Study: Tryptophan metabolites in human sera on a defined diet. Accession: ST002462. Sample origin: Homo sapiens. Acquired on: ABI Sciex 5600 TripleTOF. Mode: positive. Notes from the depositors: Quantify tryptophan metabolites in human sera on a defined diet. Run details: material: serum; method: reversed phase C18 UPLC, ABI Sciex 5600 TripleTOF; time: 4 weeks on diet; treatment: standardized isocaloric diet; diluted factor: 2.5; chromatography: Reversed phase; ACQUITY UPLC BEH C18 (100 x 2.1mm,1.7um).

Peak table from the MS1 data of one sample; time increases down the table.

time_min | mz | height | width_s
14.30 | 295.262 | 2.1e2 | 14
14.30 | 395.379 | 2.0e2 | 64
14.30 | 353.344 | 1.6e2 | 23
14.30 | 339.221 | 1.5e2 | 21
14.30 | 397.325 | 1.2e2 | 23
14.30 | 387.372 | 1.0e2 | 14
14.34 | 91.061 | 8.4e2 | 18
14.34 | 431.405 | 6.1e2 | 11
14.34 | 487.400 | 5.0e2 | 7
14.34 | 337.276 | 4.8e2 | 7
14.34 | 473.418 | 4.3e2 | 16
14.34 | 317.248 | 2.8e2 | 28
14.34 | 361.279 | 2.2e2 | 30
14.38 | 486.389 | 8.6e2 | 14
14.38 | 494.904 | 7.5e2 | 14
14.38 | 306.314 | 2.8e2 | 16
14.38 | 291.264 | 2.2e2 | 28
14.38 | 492.426 | 2.1e2 | 12
14.38 | 369.299 | 1.7e2 | 21
14.41 | 289.676 | 7.6e2 | 14
14.41 | 482.375 | 6.0e2 | 14
14.41 | 462.353 | 4.5e2 | 9
14.41 | 417.387 | 4.3e2 | 21
14.41 | 475.899 | 2.7e2 | 11
14.41 | 273.199 | 1.9e2 | 48
14.45 | 371.233 | 6.8e2 | 14
14.45 | 353.220 | 6.3e2 | 14
14.45 | 473.389 | 6.1e2 | 14
14.45 | 283.432 | 6.0e2 | 14
14.45 | 472.889 | 5.7e2 | 18
14.45 | 453.380 | 3.8e2 | 9
14.45 | 273.252 | 3.0e2 | 11
14.45 | 483.912 | 2.7e2 | 14
14.45 | 292.263 | 1.3e2 | 16
14.49 | 499.387 | 6.6e2 | 11
14.49 | 415.203 | 5.1e2 | 11
14.49 | 455.335 | 4.4e2 | 16
14.49 | 399.359 | 3.5e2 | 23
14.49 | 205.181 | 2.6e2 | 28
14.49 | 335.305 | 2.5e2 | 16
14.49 | 472.406 | 2.3e2 | 18
14.49 | 461.895 | 1.9e2 | 9
14.49 | 403.407 | 1.9e2 | 16
14.53 | 279.191 | 8.5e2 | 25
14.53 | 291.302 | 5.1e2 | 11
14.53 | 447.358 | 4.2e2 | 7
14.53 | 431.365 | 3.8e2 | 9
14.53 | 495.366 | 3.7e2 | 9
14.53 | 172.151 | 3.1e2 | 11
14.53 | 464.878 | 2.9e2 | 21
14.53 | 225.209 | 1.7e2 | 28
14.53 | 235.232 | 1.7e2 | 23
14.53 | 368.296 | 1.6e2 | 18
14.53 | 335.813 | 1.1e2 | 18
14.57 | 443.239 | 5.9e2 | 9
14.57 | 491.368 | 5.8e2 | 14
14.57 | 484.390 | 4.4e2 | 12
14.57 | 322.299 | 4.2e2 | 9
14.57 | 450.871 | 3.9e2 | 14
14.57 | 337.276 | 3.0e2 | 9
14.57 | 363.296 | 2.9e2 | 37
14.57 | 364.328 | 2.5e2 | 18
14.57 | 494.382 | 2.3e2 | 21
14.57 | 477.449 | 2.2e2 | 21
14.57 | 437.416 | 2.1e2 | 18
14.57 | 265.283 | 1.1e2 | 23
14.61 | 442.358 | 6.4e2 | 18
14.61 | 357.321 | 6.2e2 | 12
14.61 | 371.147 | 3.8e2 | 16
14.61 | 307.260 | 3.7e2 | 18
14.61 | 344.331 | 3.7e2 | 60
14.61 | 309.241 | 3.6e2 | 28
14.61 | 249.213 | 3.3e2 | 16
14.61 | 371.209 | 2.5e2 | 44
14.61 | 317.285 | 2.2e2 | 37
14.61 | 267.263 | 1.8e2 | 28
14.61 | 480.698 | 1.8e2 | 16
14.61 | 363.227 | 1.7e2 | 14
14.61 | 373.279 | 1.6e2 | 25
14.61 | 333.280 | 1.5e2 | 41
14.61 | 295.186 | 1.1e2 | 18
14.64 | 354.236 | 8.5e2 | 14
14.64 | 460.384 | 8.1e2 | 9
14.64 | 441.352 | 8.1e2 | 34
14.64 | 279.264 | 7.6e2 | 34
14.64 | 252.260 | 7.5e2 | 16
14.64 | 239.264 | 6.9e2 | 14
14.64 | 489.419 | 4.5e2 | 25
14.64 | 319.263 | 4.2e2 | 14
14.64 | 351.289 | 3.4e2 | 23
14.64 | 443.358 | 3.4e2 | 16
14.64 | 295.229 | 3.1e2 | 12
14.64 | 490.422 | 3.1e2 | 7
14.64 | 356.232 | 3.0e2 | 14
14.64 | 227.226 | 2.8e2 | 16
14.64 | 367.341 | 2.7e2 | 55
14.64 | 475.437 | 2.2e2 | 21
14.64 | 417.351 | 2.2e2 | 21
14.64 | 462.386 | 2.1e2 | 16
14.64 | 379.329 | 1.8e2 | 23
14.64 | 341.243 | 1.8e2 | 16
14.64 | 278.244 | 1.8e2 | 16
14.64 | 375.337 | 1.6e2 | 12
14.64 | 335.262 | 1.2e2 | 18
14.68 | 226.204 | 8.0e2 | 28
14.68 | 371.303 | 4.9e2 | 25
14.68 | 307.298 | 4.5e2 | 14
14.68 | 429.316 | 4.3e2 | 18
14.68 | 423.320 | 2.6e2 | 39
14.68 | 343.172 | 2.4e2 | 30
14.68 | 361.314 | 2.2e2 | 18
14.68 | 255.227 | 1.7e2 | 41
14.68 | 251.207 | 1.6e2 | 18
14.68 | 466.017 | 1.5e2 | 23
14.68 | 283.206 | 1.2e2 | 34
14.72 | 274.687 | 3.9e2 | 14
14.72 | 365.315 | 3.7e2 | 16
14.72 | 275.193 | 2.7e2 | 21
14.72 | 431.836 | 2.7e2 | 18
14.72 | 355.153 | 1.6e2 | 60
14.72 | 270.311 | 1.4e2 | 32
14.72 | 399.817 | 1.2e2 | 41
14.76 | 237.211 | 2.9e2 | 16
14.76 | 398.314 | 2.7e2 | 14
14.76 | 435.359 | 2.6e2 | 28
14.76 | 421.309 | 2.4e2 | 30
14.76 | 285.315 | 2.2e2 | 25
14.76 | 353.340 | 1.9e2 | 48
14.76 | 410.814 | 1.8e2 | 30
14.76 | 421.416 | 1.0e2 | 28
14.76 | 242.312 | 9.0e1 | 46
14.80 | 311.216 | 3.8e2 | 23
14.80 | 330.210 | 1.7e2 | 9
14.80 | 235.194 | 1.5e2 | 18
14.80 | 253.209 | 1.2e2 | 14
14.84 | 385.352 | 8.6e2 | 11
14.84 | 53.016 | 4.8e2 | 44
14.84 | 136.125 | 2.4e2 | 39
14.84 | 211.192 | 2.2e2 | 14
14.84 | 163.165 | 2.2e2 | 39
14.84 | 126.972 | 2.2e2 | 39
14.84 | 69.998 | 2.0e2 | 48
14.84 | 491.425 | 1.8e2 | 23
14.84 | 90.514 | 1.7e2 | 41
14.84 | 136.074 | 1.6e2 | 41
14.84 | 189.183 | 1.6e2 | 18
14.84 | 100.965 | 1.5e2 | 41
14.84 | 357.847 | 1.1e2 | 14
14.87 | 250.206 | 6.3e2 | 21
14.87 | 226.206 | 3.9e2 | 16
14.87 | 466.375 | 3.0e2 | 25
14.87 | 429.380 | 2.6e2 | 18
14.87 | 121.112 | 1.9e2 | 32
14.87 | 403.367 | 1.6e2 | 69
14.87 | 493.896 | 1.3e2 | 25
14.87 | 358.775 | 1.2e2 | 25
14.87 | 388.301 | 1.1e2 | 18
14.87 | 327.118 | 1.1e2 | 37
14.91 | 395.289 | 8.6e2 | 16
14.91 | 159.133 | 8.1e2 | 11
14.91 | 336.319 | 5.9e2 | 46
14.91 | 251.229 | 5.7e2 | 25
14.91 | 385.304 | 5.4e2 | 9
14.91 | 301.250 | 4.9e2 | 18
14.91 | 493.397 | 4.9e2 | 21
14.91 | 95.093 | 4.7e2 | 14
14.91 | 135.129 | 4.0e2 | 11
14.91 | 399.319 | 2.7e2 | 14
14.91 | 192.155 | 2.7e2 | 21
14.91 | 137.146 | 1.8e2 | 18
14.91 | 369.351 | 1.1e2 | 18
14.95 | 283.257 | 8.9e2 | 14
14.95 | 240.259 | 5.4e2 | 7
14.95 | 485.374 | 5.0e2 | 12
14.95 | 495.190 | 4.5e2 | 9
14.95 | 327.290 | 3.2e2 | 12
14.95 | 444.387 | 2.5e2 | 14
14.95 | 461.417 | 2.1e2 | 9
14.95 | 479.392 | 1.7e2 | 25
14.95 | 443.295 | 1.7e2 | 14
14.99 | 368.265 | 8.5e2 | 14
14.99 | 294.277 | 4.5e2 | 16
14.99 | 471.383 | 4.3e2 | 14
14.99 | 81.076 | 3.7e2 | 11
14.99 | 255.260 | 2.7e2 | 18
14.99 | 359.338 | 2.7e2 | 12
14.99 | 123.128 | 2.5e2 | 34
14.99 | 443.391 | 1.8e2 | 28
14.99 | 188.073 | 1.3e2 | 51
14.99 | 220.137 | 1.3e2 | 60
14.99 | 421.285 | 1.0e2 | 18
15.03 | 265.284 | 2.6e2 | 16
15.03 | 275.196 | 1.5e2 | 23
15.03 | 453.382 | 1.3e2 | 16
15.07 | 463.397 | 7.4e2 | 18
15.07 | 423.398 | 5.5e2 | 14
15.07 | 108.090 | 5.2e2 | 55
15.07 | 80.055 | 5.1e2 | 44
15.07 | 452.368 | 4.8e2 | 25
15.07 | 482.876 | 4.5e2 | 14
15.07 | 217.129 | 4.1e2 | 55
15.07 | 405.383 | 3.9e2 | 18
15.07 | 479.898 | 3.3e2 | 18
15.07 | 422.815 | 2.7e2 | 46
15.07 | 397.803 | 2.2e2 | 46
15.07 | 451.429 | 1.9e2 | 34
15.07 | 362.310 | 1.8e2 | 23
15.07 | 427.353 | 1.6e2 | 28
15.07 | 235.195 | 1.4e2 | 126
15.07 | 143.972 | 1.4e2 | 23
15.07 | 306.195 | 1.3e2 | 18
15.07 | 337.316 | 1.3e2 | 67
15.07 | 207.197 | 9.4e1 | 14
15.07 | 213.134 | 8.0e1 | 30
15.10 | 341.345 | 7.3e2 | 9
15.10 | 169.139 | 6.8e2 | 9
15.10 | 451.362 | 4.9e2 | 16
15.10 | 384.370 | 4.4e2 | 25
15.10 | 185.135 | 2.6e2 | 16
15.10 | 399.314 | 2.5e2 | 23
15.10 | 368.348 | 2.2e2 | 21
15.10 | 457.346 | 1.9e2 | 28
15.10 | 481.295 | 1.7e2 | 30
15.10 | 397.385 | 1.3e2 | 16
15.10 | 149.109 | 1.3e2 | 32
15.10 | 139.124 | 1.2e2 | 34
15.10 | 371.811 | 1.2e2 | 44
15.10 | 422.319 | 1.1e2 | 14
15.14 | 491.360 | 2.9e2 | 16
15.14 | 331.303 | 2.8e2 | 14
15.14 | 445.383 | 2.7e2 | 23
15.14 | 359.359 | 1.9e2 | 32
15.14 | 417.386 | 1.7e2 | 21
15.18 | 460.361 | 3.9e2 | 18
15.18 | 375.297 | 3.5e2 | 18
15.18 | 399.307 | 3.0e2 | 18
15.18 | 331.259 | 2.7e2 | 14
15.18 | 295.262 | 2.5e2 | 21
15.18 | 243.238 | 2.4e2 | 21
15.18 | 459.307 | 2.4e2 | 46
15.18 | 463.360 | 2.0e2 | 14
15.18 | 264.299 | 1.6e2 | 53
15.18 | 221.177 | 1.6e2 | 80
15.18 | 422.376 | 1.4e2 | 14
15.18 | 419.401 | 1.3e2 | 11
15.18 | 361.351 | 1.2e2 | 28
15.18 | 403.143 | 8.3e1 | 23
15.22 | 328.229 | 8.4e2 | 14
15.22 | 324.328 | 7.2e2 | 9
15.22 | 261.251 | 5.0e2 | 23
15.22 | 411.372 | 4.3e2 | 9
15.22 | 419.328 | 2.9e2 | 14
15.22 | 300.264 | 2.3e2 | 14
15.22 | 339.331 | 2.3e2 | 21
15.22 | 350.335 | 2.3e2 | 11
15.22 | 457.881 | 1.8e2 | 11
15.22 | 335.301 | 1.5e2 | 23
15.22 | 441.299 | 1.3e2 | 23
15.22 | 339.216 | 1.3e2 | 23
15.22 | 452.432 | 8.2e1 | 11
15.26 | 237.248 | 8.7e2 | 14
15.26 | 125.107 | 8.5e2 | 7
15.26 | 312.289 | 8.1e2 | 7
15.26 | 219.235 | 4.4e2 | 9
15.26 | 433.349 | 1.8e2 | 25
15.26 | 430.310 | 1.3e2 | 9
15.26 | 293.209 | 9.2e1 | 14
15.26 | 321.244 | 8.2e1 | 16
15.30 | 229.168 | 4.9e2 | 12
15.30 | 209.211 | 4.8e2 | 7
15.30 | 282.284 | 3.1e2 | 21
15.30 | 299.293 | 3.1e2 | 46
15.30 | 471.403 | 2.7e2 | 51
15.30 | 393.263 | 2.4e2 | 16
15.30 | 459.401 | 1.5e2 | 18
15.30 | 295.187 | 1.3e2 | 25
15.30 | 335.260 | 1.1e2 | 14
15.30 | 299.255 | 1.0e2 | 25
15.30 | 242.147 | 9.1e1 | 14
15.30 | 302.178 | 8.5e1 | 16
15.33 | 461.381 | 6.9e2 | 23
15.33 | 487.402 | 6.0e2 | 32
15.33 | 415.324 | 4.9e2 | 55
15.33 | 227.226 | 4.8e2 | 9
15.33 | 436.396 | 4.2e2 | 34
15.33 | 421.379 | 3.6e2 | 21
15.33 | 293.318 | 3.5e2 | 14
15.33 | 431.440 | 2.4e2 | 28
15.33 | 463.433 | 2.2e2 | 25
15.33 | 435.397 | 1.9e2 | 37
15.33 | 464.438 | 1.7e2 | 21
15.33 | 401.392 | 1.6e2 | 32
15.33 | 467.424 | 1.4e2 | 32
15.33 | 358.348 | 1.2e2 | 41
15.33 | 355.113 | 7.5e1 | 30
15.37 | 419.367 | 8.8e2 | 18
15.37 | 389.313 | 8.5e2 | 14
15.37 | 365.313 | 8.0e2 | 9
15.37 | 315.293 | 7.1e2 | 21
15.37 | 438.349 | 6.4e2 | 11
15.37 | 387.296 | 5.6e2 | 12
15.37 | 117.081 | 5.0e2 | 14
15.37 | 459.364 | 4.5e2 | 14
15.37 | 249.212 | 3.3e2 | 16
15.37 | 475.433 | 2.3e2 | 14
15.37 | 466.420 | 1.5e2 | 32
15.37 | 193.142 | 8.8e1 | 16
15.41 | 425.266 | 4.4e2 | 11
15.41 | 332.308 | 4.3e2 | 9
15.41 | 453.335 | 2.7e2 | 16
15.41 | 496.401 | 2.7e2 | 53
15.41 | 497.404 | 2.5e2 | 18
15.41 | 470.392 | 2.4e2 | 39
15.41 | 224.197 | 1.9e2 | 14
15.41 | 370.364 | 1.5e2 | 23
15.41 | 187.167 | 9.8e1 | 11
15.45 | 242.275 | 5.4e2 | 7
15.45 | 465.375 | 1.3e2 | 16
15.49 | 104.116 | 2.0e2 | 11
15.53 | 469.386 | 7.0e2 | 41
15.53 | 373.318 | 3.0e2 | 60
15.53 | 367.342 | 2.6e2 | 11
15.53 | 433.383 | 2.2e2 | 55
15.53 | 205.180 | 1.9e2 | 16
15.53 | 437.413 | 1.9e2 | 18
15.53 | 468.367 | 1.7e2 | 11
15.53 | 422.817 | 1.6e2 | 41
15.53 | 363.296 | 1.5e2 | 18
15.53 | 477.420 | 1.4e2 | 28
15.53 | 461.417 | 1.2e2 | 25
15.56 | 435.326 | 7.5e2 | 12
15.56 | 405.421 | 3.8e2 | 32
15.56 | 391.403 | 3.5e2 | 23
15.56 | 383.341 | 2.9e2 | 14
15.56 | 361.317 | 2.9e2 | 28
15.56 | 395.326 | 2.2e2 | 14
15.56 | 444.391 | 1.8e2 | 37
15.56 | 457.413 | 1.7e2 | 18
15.60 | 209.213 | 4.4e2 | 18
15.60 | 261.178 | 4.3e2 | 37
15.60 | 424.414 | 3.7e2 | 12
15.60 | 395.262 | 3.1e2 | 14
15.60 | 372.228 | 2.9e2 | 18
15.60 | 479.392 | 2.7e2 | 25
15.60 | 371.274 | 2.4e2 | 21
15.60 | 409.418 | 2.0e2 | 23
15.60 | 239.175 | 1.9e2 | 12
15.60 | 327.239 | 1.7e2 | 14
15.60 | 335.260 | 1.6e2 | 30
15.60 | 385.228 | 1.6e2 | 44
15.60 | 365.307 | 1.5e2 | 28
15.60 | 164.165 | 1.1e2 | 14
15.60 | 449.377 | 1.0e2 | 16
15.60 | 380.334 | 9.7e1 | 16
15.64 | 468.447 | 7.1e2 | 12
15.64 | 407.386 | 4.9e2 | 12
15.64 | 363.352 | 4.0e2 | 16
15.64 | 495.453 | 3.2e2 | 9
15.64 | 429.311 | 2.9e2 | 21
15.64 | 442.355 | 2.9e2 | 55
15.64 | 417.354 | 2.7e2 | 16
15.64 | 129.103 | 2.7e2 | 18
15.64 | 127.160 | 2.4e2 | 16
15.64 | 283.210 | 2.4e2 | 16
15.64 | 425.420 | 2.3e2 | 23
15.64 | 223.230 | 2.0e2 | 14
15.64 | 366.305 | 1.9e2 | 16
15.64 | 337.210 | 1.7e2 | 23
15.64 | 293.243 | 1.5e2 | 39
15.64 | 419.404 | 1.2e2 | 39
15.64 | 380.384 | 1.2e2 | 9
15.64 | 270.309 | 1.2e2 | 48
15.68 | 305.281 | 8.2e2 | 18
15.68 | 339.223 | 8.0e2 | 14
15.68 | 409.345 | 5.5e2 | 11
15.68 | 463.398 | 5.4e2 | 23
15.68 | 382.254 | 5.3e2 | 9
15.68 | 257.204 | 2.5e2 | 21
15.68 | 365.364 | 2.3e2 | 32
15.68 | 141.177 | 2.0e2 | 18
15.68 | 429.292 | 1.8e2 | 12
15.68 | 395.381 | 1.7e2 | 18
15.68 | 347.303 | 1.3e2 | 11
15.68 | 326.416 | 1.2e2 | 16
15.72 | 185.173 | 8.8e2 | 18
15.72 | 171.156 | 7.4e2 | 16
15.72 | 157.138 | 6.0e2 | 16
15.72 | 327.266 | 5.7e2 | 18
15.72 | 181.178 | 4.7e2 | 18
15.72 | 143.120 | 4.1e2 | 18
15.72 | 241.243 | 3.9e2 | 18
15.72 | 167.160 | 3.2e2 | 16
15.72 | 177.182 | 3.1e2 | 16
15.72 | 113.142 | 3.0e2 | 32
15.72 | 324.328 | 2.9e2 | 14
15.72 | 351.292 | 2.9e2 | 23
15.72 | 354.230 | 2.8e2 | 18
15.72 | 191.200 | 2.8e2 | 25
15.72 | 299.292 | 2.6e2 | 25
15.72 | 483.425 | 2.6e2 | 28
